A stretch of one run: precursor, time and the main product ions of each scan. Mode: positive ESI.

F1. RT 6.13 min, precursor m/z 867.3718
437.190 59
453.167 999
454.169 346
455.169 122

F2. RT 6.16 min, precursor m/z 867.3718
453.167 999
454.170 289
455.170 126

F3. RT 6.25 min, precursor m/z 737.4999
117.997 127
131.001 123
166.983 108
177.020 127
196.874 110
210.133 131
237.012 123
292.863 138
379.776 115
437.186 112
546.206 119
599.491 115
605.889 115
737.498 999

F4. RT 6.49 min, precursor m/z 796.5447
127.081 325
130.084 390
149.019 325
175.042 343
178.969 313
183.080 331
223.963 337
286.190 378
489.125 361
538.867 337
581.142 437
736.087 343
761.172 331
796.550 999

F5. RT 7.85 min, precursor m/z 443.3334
102.089 144
109.103 135
128.067 135
149.138 165
160.062 115
161.140 135
167.022 158
175.034 131
185.008 126
231.199 122
283.262 140
284.269 140
433.065 142
443.333 999

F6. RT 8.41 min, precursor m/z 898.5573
70.065 173
252.099 154
314.282 152
339.288 999
340.292 209
353.260 207
355.742 144
419.255 154
462.295 254
502.269 204
519.329 149
520.239 183
569.364 152
740.519 157

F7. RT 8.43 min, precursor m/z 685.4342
353.264 999
354.268 306
355.267 60
685.435 495

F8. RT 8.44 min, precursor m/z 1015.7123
309.700 50
350.896 55
352.204 50
353.190 54
353.268 60
355.281 99
448.751 51
514.101 49
520.249 55
685.432 999
686.440 361
687.439 115
689.290 56
779.184 61

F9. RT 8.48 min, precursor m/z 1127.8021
356.125 44
395.082 44
423.214 50
465.296 43
465.354 999
466.354 288
467.362 73
468.439 142
469.446 87
685.434 52

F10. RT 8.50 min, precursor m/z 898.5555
195.170 190
208.005 260
325.269 312
339.285 999
340.291 222
356.121 228
369.101 177
419.284 186
420.249 180
462.292 254
480.942 177
565.336 190
636.320 209
739.511 270

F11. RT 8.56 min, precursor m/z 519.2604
102.095 145
115.073 115
128.954 120
155.083 120
203.052 129
207.071 122
215.124 147
251.049 156
363.168 305
435.889 142
501.369 183
503.865 127
516.358 145
519.254 999

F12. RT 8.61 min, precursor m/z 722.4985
96.059 110
181.946 86
400.760 92
484.926 85
519.255 92
552.353 94
586.665 106
607.379 94
608.381 138
625.527 112
663.502 92
685.432 999
685.568 92
686.438 144

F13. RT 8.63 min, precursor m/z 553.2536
81.943 191
100.083 183
176.064 166
225.101 174
244.165 157
283.254 163
291.026 154
329.208 171
421.187 160
437.228 166
467.243 263
550.633 397
551.352 245
553.253 999

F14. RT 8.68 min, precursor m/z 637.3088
107.967 113
147.118 144
225.913 137
284.186 123
337.021 513
393.086 120
469.120 177
525.183 514
526.188 186
581.244 999
581.327 162
582.248 526
584.248 169
637.303 325

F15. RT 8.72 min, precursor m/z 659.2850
115.076 110
117.089 130
136.066 125
329.118 150
369.231 137
383.132 119
387.211 116
403.176 114
439.208 334
495.263 999
551.328 482
607.388 388
628.946 161
659.284 459

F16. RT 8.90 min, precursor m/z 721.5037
108.084 166
123.119 163
313.275 216
332.205 172
497.261 172
551.329 224
552.337 172
577.512 554
578.522 650
607.388 434
663.455 531
664.461 180
685.433 999
718.449 160

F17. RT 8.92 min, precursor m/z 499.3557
141.092 127
175.036 122
186.881 133
195.078 173
242.242 110
283.873 101
357.134 148
441.164 103
441.214 122
465.358 106
481.460 122
496.826 135
497.327 108
499.356 999

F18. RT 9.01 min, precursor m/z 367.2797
128.145 425
133.070 531
137.128 290
138.907 439
145.922 439
158.123 517
182.851 298
184.894 340
267.270 347
324.325 999
325.320 319
348.746 460
352.393 340
367.277 347

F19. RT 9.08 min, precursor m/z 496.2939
79.029 83
153.131 91
185.003 110
190.942 101
203.985 80
245.154 90
284.259 77
308.858 78
352.208 96
357.138 104
399.238 90
448.262 77
494.530 80
496.294 999

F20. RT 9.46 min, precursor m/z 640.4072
87.043 331
89.059 162
97.069 171
153.004 160
200.124 283
203.125 146
229.140 176
262.166 153
280.728 153
326.304 173
432.775 148
453.907 144
638.433 258
640.403 999

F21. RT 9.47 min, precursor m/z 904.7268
87.048 171
215.159 123
241.100 123
242.282 999
242.850 125
259.165 140
311.287 140
355.072 202
379.125 151
443.151 136
607.380 204
663.448 149
664.453 283
763.486 140

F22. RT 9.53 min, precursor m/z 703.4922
89.060 90
107.966 142
239.260 125
281.054 88
312.301 91
365.098 135
366.151 104
505.353 96
551.322 171
563.502 245
564.509 105
607.396 99
701.404 132
703.501 999

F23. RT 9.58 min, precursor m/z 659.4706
145.068 85
179.073 98
204.062 85
252.988 95
315.185 98
337.107 91
375.199 189
439.201 430
495.265 999
551.325 599
552.328 112
607.392 258
636.331 85
659.469 300

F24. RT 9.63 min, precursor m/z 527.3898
137.130 49
151.087 53
197.077 58
211.087 49
239.150 52
253.155 63
269.863 60
271.155 52
283.255 52
306.755 49
310.215 50
390.390 52
473.287 49
527.390 999

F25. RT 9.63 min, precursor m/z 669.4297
87.045 238
137.105 244
200.120 207
203.128 366
227.129 275
261.166 295
398.222 216
401.832 196
483.363 196
537.314 287
574.490 210
642.972 219
667.431 346
669.430 999

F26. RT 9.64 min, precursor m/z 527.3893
92.057 49
123.118 52
132.105 80
137.058 48
243.121 56
249.148 49
280.035 51
294.239 53
357.154 52
378.293 57
393.322 50
523.532 51
525.285 70
527.390 999

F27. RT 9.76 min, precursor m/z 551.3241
94.026 43
147.123 42
199.117 43
234.116 66
258.277 41
268.301 42
309.204 43
371.164 55
391.288 64
396.229 42
434.245 47
548.339 42
549.395 52
551.322 999

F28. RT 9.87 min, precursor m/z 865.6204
89.058 122
110.995 110
117.052 110
178.111 122
200.122 118
229.139 137
344.771 122
462.417 158
479.339 105
692.409 124
699.584 107
863.322 110
863.579 146
865.623 999

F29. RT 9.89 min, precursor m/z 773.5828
101.083 151
131.034 220
133.084 183
175.130 136
177.116 116
186.124 138
193.093 138
219.174 129
233.170 187
273.142 124
339.293 156
385.234 144
399.233 114
773.583 999

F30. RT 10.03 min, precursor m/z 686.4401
132.988 187
133.084 213
176.072 247
184.884 209
197.108 194
205.108 241
341.194 241
368.307 229
409.781 209
467.806 200
683.437 235
684.433 295
684.549 206
686.439 999

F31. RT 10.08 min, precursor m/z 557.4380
110.959 83
157.125 90
196.068 80
211.148 98
311.293 104
339.154 91
347.289 93
363.178 127
457.288 83
479.709 80
525.326 80
539.550 94
554.871 87
557.440 999

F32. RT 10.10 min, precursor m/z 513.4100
97.100 47
181.071 55
217.105 59
256.266 111
269.129 55
284.268 49
371.168 68
404.710 48
457.287 92
469.301 55
475.318 50
510.353 53
510.514 62
513.411 999

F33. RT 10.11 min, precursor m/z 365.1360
95.085 999
101.060 761
137.049 738
149.138 535
156.175 797
184.888 820
189.122 654
189.163 690
208.252 642
209.160 583
244.115 559
254.210 797
321.313 571
324.315 571

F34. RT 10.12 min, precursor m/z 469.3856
154.095 39
173.117 37
176.064 34
254.229 34
269.867 38
270.239 36
311.095 40
408.000 45
445.829 36
452.456 35
463.654 36
466.410 38
467.342 37
469.386 999

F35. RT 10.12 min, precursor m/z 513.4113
107.966 48
182.116 47
227.116 42
256.261 84
283.270 60
294.707 41
343.816 45
387.360 49
415.755 45
419.378 43
431.015 45
476.294 47
511.417 40
513.412 999

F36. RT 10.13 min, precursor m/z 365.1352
101.092 552
133.105 350
149.024 306
183.183 999
196.121 291
240.270 261
247.091 365
251.050 186
256.271 261
324.318 313
349.338 239
363.152 336
365.136 306

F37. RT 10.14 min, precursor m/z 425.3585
107.082 75
137.014 72
149.877 105
151.070 69
175.050 88
184.892 75
188.996 72
219.214 91
223.101 72
282.272 90
324.328 86
336.290 72
357.127 70
425.359 999

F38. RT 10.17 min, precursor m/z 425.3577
93.070 101
105.104 82
115.146 89
123.127 108
189.017 69
225.784 75
297.038 65
315.117 74
324.318 67
371.157 85
380.328 90
389.176 78
389.768 74
425.358 999

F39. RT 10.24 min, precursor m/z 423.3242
126.104 56
146.981 56
156.103 63
172.017 56
177.173 60
229.043 54
242.280 55
310.761 68
407.283 106
407.312 56
407.370 62
421.221 62
421.319 65
423.323 999

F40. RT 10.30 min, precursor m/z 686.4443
73.027 693
107.045 673
133.080 693
175.142 734
185.117 714
199.873 714
229.140 734
286.856 948
293.214 703
319.229 673
349.253 683
417.268 897
683.432 703
684.429 999

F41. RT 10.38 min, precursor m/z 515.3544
251.046 462
269.061 225
306.989 114
307.110 611
308.115 102
363.171 999
364.176 133
364.238 103
371.159 102
419.242 228
433.065 102
475.290 109
513.413 381
515.356 409

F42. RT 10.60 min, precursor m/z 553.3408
90.977 248
127.039 268
176.065 172
343.130 160
441.214 201
453.222 160
497.278 808
498.289 238
530.350 165
550.624 999
551.350 437
551.441 226
551.629 702
553.338 238

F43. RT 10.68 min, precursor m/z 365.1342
90.978 424
97.100 433
100.073 530
111.079 486
121.107 548
171.090 416
183.182 999
184.892 521
204.980 477
246.769 477
307.113 477
349.341 451
363.027 451
363.167 628

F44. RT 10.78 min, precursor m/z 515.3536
58.993 169
81.952 133
90.977 165
143.072 135
176.209 153
192.023 128
214.985 167
217.077 133
371.167 135
394.289 121
426.796 130
472.441 123
513.408 295
515.352 999

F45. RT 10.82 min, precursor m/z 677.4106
116.074 167
131.082 123
164.936 120
202.182 118
323.310 134
377.036 118
377.248 125
380.747 120
401.973 138
477.177 127
561.441 174
652.934 129
674.639 127
677.412 999

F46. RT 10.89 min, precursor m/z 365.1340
111.114 471
123.152 543
161.019 424
162.029 671
183.186 999
183.847 464
186.903 352
190.135 376
197.055 456
271.895 368
285.749 376
294.229 360
349.323 400
363.148 448

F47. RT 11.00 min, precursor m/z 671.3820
117.087 142
311.295 147
365.129 137
385.211 140
391.200 176
456.244 154
459.302 137
522.328 137
603.409 135
624.397 154
632.045 162
668.418 242
669.434 257
671.376 999

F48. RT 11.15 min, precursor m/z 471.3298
131.161 156
133.099 144
148.942 149
168.138 180
176.067 178
181.949 127
185.136 130
199.129 142
243.850 151
288.088 139
303.163 132
341.161 156
469.389 245
471.330 999

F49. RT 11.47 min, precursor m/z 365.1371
66.993 585
130.171 585
174.013 525
183.183 999
184.194 575
228.765 686
230.244 616
237.114 616
238.208 757
280.097 575
330.304 484
349.318 555
363.166 605
363.336 656

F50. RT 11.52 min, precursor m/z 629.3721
90.114 100
115.084 88
158.964 128
222.967 93
242.939 113
274.942 93
289.160 96
379.020 82
473.317 86
488.285 83
503.317 82
591.398 82
591.495 98
629.369 999

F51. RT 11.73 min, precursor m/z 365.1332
155.059 738
158.964 645
172.205 676
184.169 968
191.029 999
226.948 845
227.151 891
275.291 661
292.254 507
317.207 676
325.327 584
335.055 584
363.197 400
363.227 891

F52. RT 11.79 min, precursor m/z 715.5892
117.089 135
130.102 145
130.159 999
131.167 109
132.105 124
207.138 115
221.223 107
363.252 107
474.314 289
530.378 451
531.376 214
586.445 503
587.444 284
679.697 141

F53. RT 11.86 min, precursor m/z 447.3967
175.035 122
176.067 122
200.974 146
218.142 126
226.956 176
303.160 118
309.716 130
341.209 113
399.239 199
404.252 122
431.955 148
445.243 999
445.335 207
445.416 148

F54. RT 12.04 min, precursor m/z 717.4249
117.094 107
164.002 120
186.130 139
215.180 115
243.945 120
380.252 107
390.964 123
438.289 102
497.277 999
498.282 308
515.427 125
561.293 118
715.411 102
717.417 340

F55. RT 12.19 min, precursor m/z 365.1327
89.931 703
147.873 549
158.960 746
162.049 830
163.040 844
166.152 563
172.035 577
183.184 999
184.169 746
213.107 746
251.207 985
305.283 760
349.320 619
365.135 689

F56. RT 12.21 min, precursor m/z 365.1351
90.973 656
134.999 827
150.111 999
161.019 921
163.000 859
167.065 905
183.187 843
184.889 749
198.108 843
240.226 780
251.979 734
325.327 718
349.318 812
363.190 656

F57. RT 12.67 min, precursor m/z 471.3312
116.051 140
130.157 142
176.074 133
184.202 131
200.952 186
213.115 118
218.189 135
227.204 138
233.911 131
311.198 120
390.958 118
427.303 125
429.269 116
471.331 999

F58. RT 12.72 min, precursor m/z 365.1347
49.931 379
72.922 564
126.974 451
161.016 387
162.048 459
172.035 403
183.180 999
189.046 379
238.155 548
276.213 370
291.759 427
308.170 395
324.321 387
349.316 354

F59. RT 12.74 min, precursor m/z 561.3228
130.163 131
158.968 138
176.063 133
180.990 151
355.000 149
386.366 167
438.400 133
486.047 131
515.312 208
558.300 138
559.378 845
559.517 443
559.620 158
561.320 999

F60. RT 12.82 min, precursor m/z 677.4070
87.046 152
291.226 138
312.035 138
380.318 126
385.168 138
409.757 185
522.787 123
537.388 346
538.397 577
539.406 128
613.241 126
640.396 161
675.444 138
677.403 999

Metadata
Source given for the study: Homo sapiens
Mass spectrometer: maXis
Preparation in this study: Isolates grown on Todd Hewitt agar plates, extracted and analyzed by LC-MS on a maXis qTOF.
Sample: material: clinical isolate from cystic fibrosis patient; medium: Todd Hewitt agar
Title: CF Strains Todd Hewitt Agar
Tags: Cystic fibrosis, bacterial isolates
Repository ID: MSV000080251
